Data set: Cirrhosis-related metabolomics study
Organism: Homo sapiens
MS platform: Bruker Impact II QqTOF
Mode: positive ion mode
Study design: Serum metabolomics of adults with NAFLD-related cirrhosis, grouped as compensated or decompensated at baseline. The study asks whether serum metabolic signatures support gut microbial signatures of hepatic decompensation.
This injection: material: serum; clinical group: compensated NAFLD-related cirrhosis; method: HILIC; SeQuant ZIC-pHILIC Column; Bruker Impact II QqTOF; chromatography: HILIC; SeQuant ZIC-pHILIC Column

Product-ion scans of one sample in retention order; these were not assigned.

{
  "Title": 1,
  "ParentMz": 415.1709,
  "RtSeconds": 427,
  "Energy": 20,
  "peakList": [[120.0804, 72.85], [162.0916, 100.00], [295.1287, 69.63], [415.1736, 45.43]]
}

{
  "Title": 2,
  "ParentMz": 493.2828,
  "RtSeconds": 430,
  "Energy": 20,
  "peakList": [[86.0962, 4.38], [104.1073, 83.74], [184.0726, 100.00], [188.0699, 9.37], [247.1436, 14.72], [248.1481, 2.36], [258.1083, 2.97], [313.2722, 2.46], [478.3300, 11.25], [493.2790, 6.26]]
}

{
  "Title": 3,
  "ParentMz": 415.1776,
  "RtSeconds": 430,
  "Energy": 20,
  "peakList": [[120.0808, 100.00], [162.0917, 89.65], [253.1162, 67.33], [295.1292, 96.78]]
}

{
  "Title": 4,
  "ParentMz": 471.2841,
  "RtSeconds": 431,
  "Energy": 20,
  "peakList": [[155.0099, 43.33], [313.2725, 78.47], [314.2777, 37.26], [393.2387, 100.00]]
}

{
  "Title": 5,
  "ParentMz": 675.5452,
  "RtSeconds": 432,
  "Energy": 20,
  "peakList": [[184.0729, 100.00], [675.5431, 41.48]]
}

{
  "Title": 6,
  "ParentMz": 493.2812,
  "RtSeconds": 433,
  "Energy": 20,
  "peakList": [[86.0966, 4.68], [104.1072, 92.14], [184.0729, 100.00], [185.0753, 3.17], [188.0701, 15.17], [247.1440, 28.44], [248.1458, 3.96], [313.2733, 3.81], [478.3290, 10.17], [493.2825, 10.81]]
}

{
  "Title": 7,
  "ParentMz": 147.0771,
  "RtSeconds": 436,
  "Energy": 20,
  "peakList": [[72.0806, 100.00]]
}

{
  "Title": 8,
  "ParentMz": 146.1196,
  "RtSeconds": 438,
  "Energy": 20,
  "peakList": [[72.0807, 64.21], [146.1174, 100.00]]
}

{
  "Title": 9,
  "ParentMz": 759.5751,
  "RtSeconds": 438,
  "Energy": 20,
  "peakList": [[184.0729, 100.00], [759.5704, 53.27]]
}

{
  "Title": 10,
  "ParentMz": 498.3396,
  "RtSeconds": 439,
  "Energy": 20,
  "peakList": [[86.0964, 4.11], [104.1074, 54.79], [105.1105, 3.96], [184.0730, 60.45], [185.0757, 3.62], [258.1115, 2.04], [478.3316, 5.71], [496.3403, 100.00], [498.3467, 6.28]]
}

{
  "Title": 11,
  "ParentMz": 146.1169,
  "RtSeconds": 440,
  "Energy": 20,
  "peakList": [[72.0808, 100.00], [146.1188, 52.10]]
}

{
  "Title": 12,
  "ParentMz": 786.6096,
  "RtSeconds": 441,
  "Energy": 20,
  "peakList": [[184.0727, 100.00], [783.5710, 9.14], [784.5820, 54.25], [786.6023, 98.83]]
}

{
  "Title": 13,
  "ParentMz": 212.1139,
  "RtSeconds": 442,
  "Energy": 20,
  "peakList": [[85.0275, 100.00]]
}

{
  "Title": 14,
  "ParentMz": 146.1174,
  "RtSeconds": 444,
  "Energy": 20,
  "peakList": [[72.0809, 100.00], [84.0444, 29.66], [146.1169, 72.80]]
}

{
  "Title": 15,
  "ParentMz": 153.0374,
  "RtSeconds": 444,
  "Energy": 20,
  "peakList": [[110.0352, 100.00], [153.0408, 71.92]]
}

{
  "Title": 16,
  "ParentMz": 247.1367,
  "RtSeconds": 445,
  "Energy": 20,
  "peakList": [[118.0653, 28.66], [119.0684, 3.82], [143.0734, 4.16], [144.0803, 27.56], [145.0839, 3.41], [146.0600, 89.89], [147.0631, 11.43], [170.0599, 8.55], [188.0704, 100.00], [189.0739, 13.92]]
}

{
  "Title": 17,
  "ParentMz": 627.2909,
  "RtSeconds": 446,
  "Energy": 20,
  "peakList": [[627.2865, 100.00]]
}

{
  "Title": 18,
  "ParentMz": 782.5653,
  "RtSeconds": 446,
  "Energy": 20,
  "peakList": [[184.0730, 100.00], [782.5709, 60.60]]
}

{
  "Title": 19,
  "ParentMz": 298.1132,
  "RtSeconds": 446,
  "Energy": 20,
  "peakList": [[166.0721, 100.00]]
}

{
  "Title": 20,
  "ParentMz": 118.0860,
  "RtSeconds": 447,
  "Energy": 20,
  "peakList": [[72.0808, 70.07], [118.0863, 100.00]]
}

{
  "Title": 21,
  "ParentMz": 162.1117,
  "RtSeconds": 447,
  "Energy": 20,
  "peakList": [[147.0664, 100.00]]
}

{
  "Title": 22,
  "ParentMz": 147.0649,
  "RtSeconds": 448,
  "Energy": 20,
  "peakList": [[72.0807, 69.73], [84.0444, 81.54], [130.0501, 100.00]]
}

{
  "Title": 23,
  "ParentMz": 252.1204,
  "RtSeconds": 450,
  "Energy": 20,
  "peakList": [[148.0761, 100.00], [194.0824, 35.69]]
}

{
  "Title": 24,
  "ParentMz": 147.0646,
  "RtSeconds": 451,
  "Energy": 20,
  "peakList": [[72.0809, 25.68], [84.0443, 100.00], [130.0498, 55.32]]
}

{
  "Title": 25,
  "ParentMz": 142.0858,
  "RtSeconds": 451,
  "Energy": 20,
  "peakList": [[96.0819, 100.00]]
}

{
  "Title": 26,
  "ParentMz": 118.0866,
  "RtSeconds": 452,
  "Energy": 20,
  "peakList": [[72.0807, 41.65], [118.0868, 100.00]]
}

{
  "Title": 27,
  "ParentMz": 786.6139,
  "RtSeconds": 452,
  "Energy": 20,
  "peakList": [[184.0730, 100.00], [783.5741, 7.45], [784.5837, 63.05]]
}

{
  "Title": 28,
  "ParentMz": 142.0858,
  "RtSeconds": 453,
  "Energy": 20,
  "peakList": [[96.0815, 100.00], [142.0866, 63.77]]
}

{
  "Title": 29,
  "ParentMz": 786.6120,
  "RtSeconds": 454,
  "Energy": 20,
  "peakList": [[184.0727, 100.00], [185.0763, 8.91], [783.5648, 8.32], [784.5858, 59.67]]
}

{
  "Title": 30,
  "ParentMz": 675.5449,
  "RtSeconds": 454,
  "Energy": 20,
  "peakList": [[184.0724, 100.00], [675.5445, 42.94]]
}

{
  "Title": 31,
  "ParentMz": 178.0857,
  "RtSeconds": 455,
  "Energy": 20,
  "peakList": [[178.0853, 100.00]]
}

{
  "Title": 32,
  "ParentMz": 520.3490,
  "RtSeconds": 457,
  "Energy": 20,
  "peakList": [[86.0964, 4.36], [104.1073, 100.00], [105.1109, 4.04], [184.0728, 96.39], [185.0765, 3.95], [258.1099, 2.24], [502.3300, 5.26], [504.3483, 3.18], [518.3231, 3.39]]
}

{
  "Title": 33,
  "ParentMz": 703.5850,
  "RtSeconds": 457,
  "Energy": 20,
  "peakList": [[184.0727, 100.00], [185.0759, 6.23], [701.5637, 6.96], [703.5773, 52.10]]
}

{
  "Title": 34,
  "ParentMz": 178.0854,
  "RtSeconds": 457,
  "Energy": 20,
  "peakList": [[178.0857, 100.00]]
}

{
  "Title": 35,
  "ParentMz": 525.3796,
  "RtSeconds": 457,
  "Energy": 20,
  "peakList": [[86.0965, 3.75], [104.1073, 86.12], [105.1107, 7.40], [184.0729, 100.00], [185.0761, 7.38], [506.3635, 6.44], [522.3566, 12.80], [523.3578, 27.79], [525.3754, 49.51]]
}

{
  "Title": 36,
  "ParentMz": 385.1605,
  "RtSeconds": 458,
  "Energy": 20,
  "peakList": [[120.0815, 66.02], [166.0859, 79.35], [265.1174, 100.00]]
}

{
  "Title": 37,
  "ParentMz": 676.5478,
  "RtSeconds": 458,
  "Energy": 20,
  "peakList": [[184.0731, 100.00], [676.5460, 23.27]]
}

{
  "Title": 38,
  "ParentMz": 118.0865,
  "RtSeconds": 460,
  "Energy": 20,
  "peakList": [[72.0808, 49.34], [118.0866, 100.00]]
}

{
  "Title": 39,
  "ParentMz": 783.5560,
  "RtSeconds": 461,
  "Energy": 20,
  "peakList": [[184.0726, 100.00], [185.0731, 6.89], [781.5582, 5.20]]
}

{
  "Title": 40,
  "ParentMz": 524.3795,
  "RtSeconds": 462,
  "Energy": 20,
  "peakList": [[86.0965, 4.18], [104.1073, 91.02], [105.1107, 6.16], [184.0726, 100.00], [185.0758, 7.02], [258.1089, 2.56], [504.3464, 3.41], [506.3633, 6.36], [521.3411, 2.49], [522.3558, 79.05]]
}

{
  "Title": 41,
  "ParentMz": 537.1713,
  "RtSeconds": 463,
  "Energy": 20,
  "peakList": [[137.0456, 100.00]]
}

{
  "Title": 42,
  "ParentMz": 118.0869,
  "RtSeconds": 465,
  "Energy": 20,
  "peakList": [[72.0802, 11.43], [118.0865, 100.00]]
}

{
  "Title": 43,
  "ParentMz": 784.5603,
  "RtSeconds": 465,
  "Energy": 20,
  "peakList": [[184.0729, 100.00], [185.0766, 7.48], [782.5704, 36.40]]
}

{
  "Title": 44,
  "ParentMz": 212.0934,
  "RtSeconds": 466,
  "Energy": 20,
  "peakList": [[212.0961, 100.00]]
}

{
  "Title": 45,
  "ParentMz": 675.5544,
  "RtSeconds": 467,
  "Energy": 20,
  "peakList": [[184.0725, 100.00], [675.5466, 42.16]]
}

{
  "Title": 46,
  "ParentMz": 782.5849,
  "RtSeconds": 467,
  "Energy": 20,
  "peakList": [[184.0728, 100.00]]
}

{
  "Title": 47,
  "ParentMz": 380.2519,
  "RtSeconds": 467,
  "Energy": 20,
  "peakList": [[264.2694, 100.00]]
}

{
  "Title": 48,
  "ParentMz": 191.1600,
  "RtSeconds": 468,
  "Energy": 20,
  "peakList": [[84.0447, 100.00], [130.0503, 96.83], [132.0654, 15.58]]
}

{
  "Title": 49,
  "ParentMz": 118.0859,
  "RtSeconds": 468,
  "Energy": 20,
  "peakList": [[118.0864, 100.00]]
}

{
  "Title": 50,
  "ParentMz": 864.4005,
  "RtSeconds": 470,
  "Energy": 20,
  "peakList": [[864.4078, 100.00]]
}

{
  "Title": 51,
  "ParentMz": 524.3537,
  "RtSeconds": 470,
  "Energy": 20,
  "peakList": [[86.0969, 4.64], [104.1076, 91.15], [105.1107, 3.90], [184.0735, 100.00], [185.0762, 6.56], [341.3067, 2.87], [504.3448, 5.37], [506.3625, 6.09], [521.3442, 2.80], [522.3569, 71.36]]
}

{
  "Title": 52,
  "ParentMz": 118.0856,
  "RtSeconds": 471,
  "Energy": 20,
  "peakList": [[72.0809, 6.46], [118.0863, 100.00]]
}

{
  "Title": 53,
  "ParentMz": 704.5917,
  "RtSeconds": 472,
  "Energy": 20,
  "peakList": [[184.0730, 100.00], [185.0760, 4.79], [701.5576, 2.24], [702.5605, 3.26]]
}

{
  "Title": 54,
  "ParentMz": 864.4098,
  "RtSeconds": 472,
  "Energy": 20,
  "peakList": [[576.2681, 9.52], [864.4097, 100.00]]
}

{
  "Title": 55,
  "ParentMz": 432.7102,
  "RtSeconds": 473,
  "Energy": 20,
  "peakList": [[119.0847, 100.00]]
}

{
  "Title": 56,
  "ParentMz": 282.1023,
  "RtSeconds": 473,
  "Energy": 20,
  "peakList": [[73.0283, 84.33], [282.1011, 100.00]]
}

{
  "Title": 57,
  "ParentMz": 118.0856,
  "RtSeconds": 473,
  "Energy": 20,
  "peakList": [[118.0864, 100.00]]
}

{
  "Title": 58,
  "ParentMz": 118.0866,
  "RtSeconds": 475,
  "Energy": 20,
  "peakList": [[72.0811, 5.82], [118.0865, 100.00]]
}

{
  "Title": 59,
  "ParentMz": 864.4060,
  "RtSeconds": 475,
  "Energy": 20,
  "peakList": [[418.1948, 7.31], [489.2292, 7.93], [577.2687, 4.72], [633.2894, 4.93], [690.3083, 5.52], [747.3317, 6.63], [864.4059, 100.00]]
}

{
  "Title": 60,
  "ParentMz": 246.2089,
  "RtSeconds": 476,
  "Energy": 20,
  "peakList": [[146.0598, 37.30], [188.0688, 41.41], [246.2059, 100.00]]
}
